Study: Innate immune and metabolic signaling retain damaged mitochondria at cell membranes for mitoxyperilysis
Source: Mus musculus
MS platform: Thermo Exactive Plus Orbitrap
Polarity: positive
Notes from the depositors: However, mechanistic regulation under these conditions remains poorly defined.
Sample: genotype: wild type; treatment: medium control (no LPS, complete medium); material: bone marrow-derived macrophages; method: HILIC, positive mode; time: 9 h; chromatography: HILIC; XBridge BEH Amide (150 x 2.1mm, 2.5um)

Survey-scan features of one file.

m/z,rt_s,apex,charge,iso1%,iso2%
429.2349,228,7.0e5,-,-,-
285.1301,228,5.9e5,-,-,-
329.1564,228,5.4e5,-,-,-
86.0838,228,4.8e5,-,-,-
340.3565,228,4.8e5,-,-,-
125.0956,228,3.1e5,-,-,-
160.0742,228,2.4e5,-,-,-
323.1268,230,2.7e6,-,-,-
308.2059,230,2.5e6,-,-,-
336.2371,230,2.0e6,-,-,-
313.1613,230,1.8e6,-,-,-
354.3721,230,1.8e6,-,-,-
396.2159,230,1.5e6,-,-,-
382.4033,230,7.3e5,-,-,-
195.1378,230,6.5e5,-,-,-
112.0631,230,6.2e5,-,-,-
284.2941,230,5.7e5,-,-,-
284.1849,230,4.7e5,-,-,-
357.1875,230,4.2e5,-,-,-
326.3408,233,2.6e6,-,-,-
72.0682,233,2.5e6,-,-,-
159.0651,233,2.2e6,-,-,-
294.1903,233,1.8e6,-,-,-
255.1197,233,1.6e6,-,-,-
278.1955,233,1.6e6,-,-,-
322.2215,233,1.6e6,-,-,-
299.1456,233,1.3e6,-,-,-
322.1851,233,9.0e5,-,-,-
250.1643,233,8.7e5,-,-,-
567.3626,235,1.4e6,-,-,-
241.1041,235,7.0e5,-,-,-
74.1038,235,3.0e5,-,-,-
171.1007,235,2.7e5,-,-,-
435.1751,235,2.6e5,-,-,-
114.0549,237,1.9e6,-,-,-
264.1799,237,8.0e5,-,-,-
74.1137,237,7.9e5,-,-,-
425.7739,237,7.6e5,2,53,-
280.1747,237,5.3e5,-,-,-
154.1225,237,4.7e5,-,-,-
